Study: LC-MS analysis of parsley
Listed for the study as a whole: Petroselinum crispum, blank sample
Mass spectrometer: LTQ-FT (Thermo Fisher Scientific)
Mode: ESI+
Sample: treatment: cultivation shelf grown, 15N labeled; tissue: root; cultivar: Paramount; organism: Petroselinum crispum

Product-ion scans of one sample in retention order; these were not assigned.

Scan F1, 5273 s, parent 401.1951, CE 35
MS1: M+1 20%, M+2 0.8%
141.010	43
153.017	22
155.054	72
159.045	23
167.029	29
169.090	51
171.151	24
183.170	28
197.170	22
199.136	22
211.113	41
215.205	33
225.283	36
229.129	49
243.128	53
255.189	23
263.062	29
283.222	37
285.276	24
303.165	41
313.206	100
314.226	25
317.102	69
331.108	47
339.235	47
355.236	48
383.212	98
384.267	29

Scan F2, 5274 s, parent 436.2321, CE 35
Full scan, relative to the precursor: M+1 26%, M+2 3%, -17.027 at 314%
401.294	32
417.493	5
418.364	11
419.004	100

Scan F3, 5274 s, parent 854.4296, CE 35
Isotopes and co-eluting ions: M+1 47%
375.443	29
455.731	20
461.467	14
515.118	15
523.371	20
582.768	19
615.645	24
683.153	14
692.545	36
706.292	20
713.677	14
719.656	17
724.381	22
725.310	32
735.753	14
756.690	14
777.668	20
784.228	16
793.624	18
795.724	33
797.655	14
803.706	17
807.714	21
811.779	24
826.190	24
835.694	100
836.642	48
837.472	17

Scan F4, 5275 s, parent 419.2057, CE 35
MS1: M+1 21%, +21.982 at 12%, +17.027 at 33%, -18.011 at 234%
151.038	13
168.935	6
231.014	23
401.293	100

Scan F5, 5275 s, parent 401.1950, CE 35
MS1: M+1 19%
129.021	31
140.935	63
145.067	31
152.980	35
155.026	86
159.130	32
167.057	41
169.073	57
197.137	30
199.092	29
211.176	53
215.224	39
225.126	42
229.131	40
243.152	60
244.184	31
263.016	36
283.211	39
303.096	41
313.323	100
314.284	45
317.148	79
318.170	28
331.164	52
339.194	54
355.297	49
383.213	99
384.218	59

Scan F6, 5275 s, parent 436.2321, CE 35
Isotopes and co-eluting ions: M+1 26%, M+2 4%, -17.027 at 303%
401.302	31
418.328	11
419.024	100

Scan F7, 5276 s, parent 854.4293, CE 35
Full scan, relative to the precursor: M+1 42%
335.100	28
394.654	22
419.404	19
462.717	39
494.583	27
536.387	21
545.468	76
573.672	19
579.296	21
584.942	26
636.755	27
647.701	24
649.649	28
691.682	24
693.373	34
705.631	30
711.219	52
722.851	25
723.954	100
725.735	23
750.808	25
752.427	66
753.629	20
794.425	22
795.035	56
827.615	24
835.856	66
836.597	31

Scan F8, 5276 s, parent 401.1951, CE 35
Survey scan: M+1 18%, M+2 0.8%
140.989	46
145.074	29
152.951	30
155.015	72
159.043	27
167.050	35
169.089	50
171.052	25
181.131	21
183.090	34
195.051	19
197.133	20
211.150	37
215.083	37
225.154	38
229.167	41
243.153	58
255.221	24
263.091	34
283.188	48
285.238	24
303.112	41
313.217	91
317.147	54
331.213	42
339.254	57
355.319	46
383.261	100

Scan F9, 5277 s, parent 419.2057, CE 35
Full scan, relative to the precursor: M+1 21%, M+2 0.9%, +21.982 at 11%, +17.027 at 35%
151.050	14
168.988	6
231.085	24
401.263	100

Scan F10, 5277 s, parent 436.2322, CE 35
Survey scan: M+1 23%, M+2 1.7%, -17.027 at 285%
401.288	29
417.368	7
418.467	16
419.080	100

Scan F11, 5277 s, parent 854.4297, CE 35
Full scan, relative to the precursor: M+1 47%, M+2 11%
278.229	28
308.999	28
357.238	93
421.703	28
479.393	37
583.599	28
617.754	26
633.089	27
648.322	23
649.577	29
688.542	23
692.712	37
723.686	33
725.407	42
726.359	22
735.349	21
739.865	33
745.690	19
765.671	62
778.819	100
791.821	21
794.781	33
798.426	19
808.524	24
835.176	50
836.073	58
837.066	21
839.485	35

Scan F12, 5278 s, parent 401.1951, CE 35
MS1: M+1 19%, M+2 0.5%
141.050	44
153.065	29
155.072	73
158.980	24
166.994	26
169.149	46
181.045	21
183.098	24
185.193	24
197.192	24
199.132	26
211.182	42
215.061	34
225.237	43
229.115	41
243.216	51
255.237	29
263.176	27
267.197	20
283.218	45
285.296	23
303.167	34
313.243	95
317.223	61
331.157	56
339.277	46
355.356	61
383.249	100

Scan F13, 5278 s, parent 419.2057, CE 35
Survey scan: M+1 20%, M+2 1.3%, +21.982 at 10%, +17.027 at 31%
151.067	14
169.012	6
231.017	25
401.275	100

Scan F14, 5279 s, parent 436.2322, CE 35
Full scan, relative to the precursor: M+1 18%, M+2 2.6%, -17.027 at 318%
401.243	38
417.329	7
418.501	26
419.120	100

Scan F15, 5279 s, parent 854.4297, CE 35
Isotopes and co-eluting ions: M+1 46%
445.402	24
456.772	38
463.554	24
495.227	28
524.652	33
527.782	49
551.508	25
623.527	46
657.425	48
665.764	42
667.721	23
683.918	29
694.532	41
701.634	26
723.286	31
724.416	52
733.852	52
750.937	34
752.766	27
760.727	23
764.770	35
778.272	41
786.122	25
793.999	23
807.603	39
821.486	25
835.765	100
836.770	46

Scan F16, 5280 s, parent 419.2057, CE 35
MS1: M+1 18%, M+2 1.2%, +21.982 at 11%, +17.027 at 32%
150.993	12
169.081	6
231.090	26
255.129	4
401.369	100

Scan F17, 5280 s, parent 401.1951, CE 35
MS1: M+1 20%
131.113	23
141.000	43
153.126	26
155.068	80
159.143	23
167.084	31
169.154	55
183.158	32
197.104	29
199.180	24
211.158	42
213.143	23
215.131	34
225.165	41
229.179	40
243.176	53
255.243	25
263.041	27
283.237	48
303.153	44
313.244	100
314.294	24
317.186	75
331.204	47
339.249	41
355.267	47
383.230	87
384.215	28

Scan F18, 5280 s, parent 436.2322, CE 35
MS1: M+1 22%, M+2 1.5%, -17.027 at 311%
401.318	28
417.360	5
418.397	14
419.058	100

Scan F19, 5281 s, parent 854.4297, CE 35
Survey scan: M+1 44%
323.296	26
363.290	25
389.294	21
405.082	36
453.366	26
481.459	36
489.415	26
507.498	27
547.588	22
552.996	34
555.659	21
575.395	31
614.581	38
635.576	26
697.621	31
705.706	86
706.701	52
724.818	77
740.011	76
749.537	29
751.660	64
765.716	23
791.719	46
793.656	36
817.619	20
821.447	45
830.670	26
835.721	100

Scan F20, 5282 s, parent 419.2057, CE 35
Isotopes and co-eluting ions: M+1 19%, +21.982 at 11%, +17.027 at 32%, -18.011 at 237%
151.122	13
169.047	6
231.027	21
401.253	100

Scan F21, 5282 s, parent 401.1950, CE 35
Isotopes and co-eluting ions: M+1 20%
131.010	28
140.954	47
145.010	31
155.143	75
167.052	33
169.036	53
183.174	30
185.145	28
197.064	28
211.152	48
215.100	47
225.145	39
229.112	54
230.173	30
243.160	59
283.228	38
303.178	46
313.260	94
314.349	49
317.166	78
318.225	30
331.201	45
339.237	32
340.237	36
355.268	45
356.256	37
383.223	100
384.229	59

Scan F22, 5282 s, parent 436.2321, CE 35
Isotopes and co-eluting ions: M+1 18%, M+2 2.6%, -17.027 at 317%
401.336	30
417.381	6
418.403	16
419.052	100

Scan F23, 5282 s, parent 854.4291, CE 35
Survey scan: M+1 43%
473.499	22
507.508	14
508.349	37
523.596	19
563.593	20
571.822	35
595.304	19
609.589	15
611.627	33
639.517	14
645.412	22
661.093	34
667.383	26
679.528	35
691.723	14
721.857	43
726.708	15
737.739	22
782.024	15
791.226	17
793.304	27
808.959	16
809.917	41
810.632	16
817.588	25
821.734	27
835.659	100
837.634	24

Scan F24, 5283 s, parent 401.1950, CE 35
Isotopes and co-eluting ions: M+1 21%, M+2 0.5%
129.017	21
131.052	21
140.972	34
153.056	28
155.029	72
159.056	21
167.142	23
169.120	42
171.151	24
183.081	31
197.130	27
211.146	31
213.241	21
215.171	30
225.237	38
229.164	42
241.264	20
243.296	47
255.204	21
263.147	20
283.264	41
303.177	32
313.286	75
317.089	64
331.250	33
339.284	37
355.343	48
383.194	100

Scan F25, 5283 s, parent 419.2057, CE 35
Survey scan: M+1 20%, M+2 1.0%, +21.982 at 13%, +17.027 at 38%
150.980	12
169.000	6
231.029	22
401.259	100

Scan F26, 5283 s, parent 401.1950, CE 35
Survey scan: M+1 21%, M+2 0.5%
131.129	24
141.100	45
153.045	29
155.025	77
159.087	25
167.035	32
169.093	56
171.092	25
183.068	27
197.088	30
199.119	28
211.236	38
213.241	26
215.139	45
225.208	43
229.163	45
243.190	57
255.199	25
283.234	44
303.116	42
313.226	100
314.270	27
317.087	75
331.203	52
339.281	51
355.234	54
383.215	84
384.250	31

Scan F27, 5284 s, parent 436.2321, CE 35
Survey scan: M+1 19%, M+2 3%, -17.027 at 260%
401.281	28
417.283	6
418.945	100

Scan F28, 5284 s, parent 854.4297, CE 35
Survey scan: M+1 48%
363.357	47
384.427	15
410.280	17
415.306	17
511.516	21
533.331	26
535.131	17
537.542	17
545.146	21
546.723	20
551.633	20
556.191	17
578.448	17
583.326	20
679.453	20
692.650	16
700.952	24
705.472	49
706.388	17
779.175	42
791.427	36
794.139	55
799.663	18
807.747	37
819.233	23
821.546	44
835.506	100
836.606	79

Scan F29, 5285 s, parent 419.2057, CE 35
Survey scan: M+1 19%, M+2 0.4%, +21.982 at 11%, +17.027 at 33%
151.064	12
168.986	6
231.125	22
401.282	100

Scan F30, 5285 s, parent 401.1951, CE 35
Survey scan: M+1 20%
129.039	22
141.003	43
145.028	22
153.050	23
155.069	67
159.131	21
167.067	26
169.062	51
183.075	31
197.104	26
199.073	22
211.133	35
213.208	22
215.129	35
225.128	39
229.146	41
243.188	48
255.207	22
263.098	22
283.184	48
303.132	41
313.219	100
317.122	72
331.204	43
339.217	43
355.275	47
383.221	84
384.184	26

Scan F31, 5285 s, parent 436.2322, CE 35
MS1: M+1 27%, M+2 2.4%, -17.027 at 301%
401.294	26
417.312	7
418.961	100

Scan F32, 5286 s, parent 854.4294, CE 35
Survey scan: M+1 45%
247.261	31
435.442	45
505.380	72
507.511	45
525.462	33
531.332	71
538.087	33
545.549	73
593.695	50
609.722	35
630.856	53
635.637	32
644.145	40
651.783	29
656.578	31
667.737	36
679.881	63
692.623	31
706.349	44
707.360	68
734.578	33
766.196	57
790.819	39
793.835	100
807.917	53
835.547	86
836.607	54
844.055	29

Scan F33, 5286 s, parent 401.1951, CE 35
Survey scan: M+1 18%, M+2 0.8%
129.094	24
141.008	43
145.111	24
153.065	37
155.083	76
167.098	33
169.101	67
170.942	28
183.152	30
195.120	25
197.192	27
211.178	41
213.120	24
215.107	41
225.112	40
229.174	54
243.138	76
255.194	32
263.100	27
283.287	61
285.202	33
303.099	37
313.182	100
317.222	70
331.318	65
339.247	61
355.352	64
383.256	98

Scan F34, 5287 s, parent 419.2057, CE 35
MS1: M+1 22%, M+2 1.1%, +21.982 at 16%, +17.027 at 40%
150.978	14
168.990	6
231.042	22
255.097	4
401.256	100

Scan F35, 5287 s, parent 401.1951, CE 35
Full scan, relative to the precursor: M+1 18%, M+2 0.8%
131.036	24
141.035	46
145.053	24
153.056	25
155.051	76
159.132	27
167.089	27
169.083	53
183.156	27
197.166	27
211.133	42
215.119	38
225.168	41
229.170	41
243.153	54
255.199	26
263.011	25
283.216	37
285.231	24
303.145	38
313.248	100
314.313	22
317.163	73
331.189	50
339.223	44
355.250	47
383.191	95
384.338	23

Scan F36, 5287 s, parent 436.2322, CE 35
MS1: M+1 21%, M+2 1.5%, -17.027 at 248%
401.263	31
417.300	13
418.394	22
419.103	100

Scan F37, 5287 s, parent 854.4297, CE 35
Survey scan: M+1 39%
310.311	20
391.331	20
393.245	30
480.767	27
508.393	16
531.204	22
551.120	36
565.621	44
580.374	21
582.510	17
589.409	17
608.937	42
636.476	23
659.689	30
669.459	29
686.598	22
692.634	19
723.998	31
725.427	61
765.611	18
793.804	42
795.729	25
807.717	26
818.407	23
821.224	22
821.922	14
835.945	100
836.978	38

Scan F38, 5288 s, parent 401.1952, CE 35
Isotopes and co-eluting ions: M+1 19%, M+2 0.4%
129.078	23
130.989	36
141.024	47
145.028	25
153.038	33
155.114	84
159.070	22
167.010	34
169.110	48
183.069	30
195.103	24
197.165	32
211.060	42
215.152	32
225.075	36
229.240	46
243.155	61
255.238	29
263.159	29
283.284	48
285.233	23
303.180	48
313.336	98
317.232	54
331.283	37
339.313	51
355.293	48
383.297	100

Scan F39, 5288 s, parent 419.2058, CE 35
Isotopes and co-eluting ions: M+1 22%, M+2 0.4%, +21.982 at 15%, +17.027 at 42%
151.066	12
169.023	6
231.111	23
255.064	4
401.269	100

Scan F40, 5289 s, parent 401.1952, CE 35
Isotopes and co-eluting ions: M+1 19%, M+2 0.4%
131.119	28
141.016	44
145.110	26
153.094	27
155.052	80
167.100	37
169.073	53
183.122	40
197.113	29
211.155	40
213.154	28
215.177	41
225.197	44
229.144	46
243.224	54
255.278	25
263.203	25
283.229	42
285.258	25
303.130	48
313.226	98
314.282	30
317.156	82
331.225	55
339.198	43
355.262	53
383.214	100
384.204	32

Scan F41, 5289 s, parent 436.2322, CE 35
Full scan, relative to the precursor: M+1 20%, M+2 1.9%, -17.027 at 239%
401.339	32
417.300	14
418.445	25
419.159	100

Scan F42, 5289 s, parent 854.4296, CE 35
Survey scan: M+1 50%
347.368	19
363.086	24
417.338	19
507.734	16
521.538	13
537.965	13
538.622	22
545.387	19
567.624	18
619.335	19
623.045	17
633.505	22
673.931	15
676.933	15
679.341	32
693.641	21
697.405	18
713.402	15
724.293	34
792.174	17
793.625	23
794.299	20
795.893	19
796.770	23
800.477	12
813.572	23
835.784	100
836.655	86

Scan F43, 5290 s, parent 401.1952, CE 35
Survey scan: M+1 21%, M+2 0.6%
131.096	24
141.060	48
145.016	21
153.097	27
155.074	64
159.021	27
167.008	36
169.146	51
182.928	35
185.141	20
197.082	32
211.128	30
213.134	20
215.049	43
225.137	40
229.209	43
243.187	46
255.188	27
263.049	29
283.220	42
285.231	20
303.158	44
313.294	95
317.189	70
331.239	39
339.209	39
355.360	62
383.191	100

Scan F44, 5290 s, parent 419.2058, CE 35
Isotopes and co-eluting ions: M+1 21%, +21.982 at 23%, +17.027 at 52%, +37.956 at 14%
151.089	14
169.085	6
231.038	22
255.175	4
401.241	100

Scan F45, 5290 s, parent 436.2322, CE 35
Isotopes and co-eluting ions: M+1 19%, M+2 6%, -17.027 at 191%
401.275	35
417.335	20
419.170	100

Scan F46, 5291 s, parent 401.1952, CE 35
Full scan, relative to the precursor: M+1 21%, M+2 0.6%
140.973	40
145.140	26
153.034	32
155.086	73
159.060	24
167.083	33
169.087	51
171.153	24
183.099	34
197.164	29
199.084	23
211.153	39
214.989	42
225.178	40
229.131	49
243.093	55
255.198	28
263.213	26
283.190	36
303.134	48
313.275	100
314.342	24
317.229	73
331.226	45
339.255	47
355.248	45
383.174	93
384.327	29

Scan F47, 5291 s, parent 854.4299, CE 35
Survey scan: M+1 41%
351.308	29
413.298	25
463.390	30
507.197	67
524.041	40
589.463	39
593.404	30
664.076	36
667.412	19
693.565	19
704.998	19
706.280	24
715.973	21
719.973	27
723.741	24
735.677	41
743.634	31
750.578	20
759.764	46
777.975	44
779.555	20
807.432	19
817.403	30
824.061	25
825.678	60
835.678	48
836.756	100
837.717	25

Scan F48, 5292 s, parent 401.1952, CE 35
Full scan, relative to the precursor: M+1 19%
117.022	20
129.130	20
141.063	45
145.096	27
155.150	70
167.104	27
169.085	48
179.174	20
183.074	33
195.077	20
197.092	30
199.137	21
211.187	39
213.132	21
215.185	48
225.146	46
229.221	42
243.237	47
255.247	25
263.142	31
283.268	42
303.144	50
313.236	84
317.246	76
331.151	39
339.329	57
355.369	58
383.180	100

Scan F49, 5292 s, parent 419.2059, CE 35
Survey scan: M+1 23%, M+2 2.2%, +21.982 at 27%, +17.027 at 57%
151.022	12
168.997	6
231.083	20
401.252	100

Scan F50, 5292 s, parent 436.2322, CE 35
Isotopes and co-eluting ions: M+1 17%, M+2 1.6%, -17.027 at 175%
401.268	30
417.333	21
418.446	26
419.084	100

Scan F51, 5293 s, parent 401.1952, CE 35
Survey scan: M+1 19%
131.058	23
140.994	37
145.169	25
153.022	29
155.043	64
167.130	33
169.013	59
171.067	21
183.102	25
185.168	21
195.082	22
197.112	23
211.138	35
213.157	21
215.174	32
225.120	38
229.183	41
243.127	54
263.109	26
283.258	43
303.143	38
313.290	87
317.101	68
331.148	44
339.257	45
355.298	49
383.206	100
384.311	28
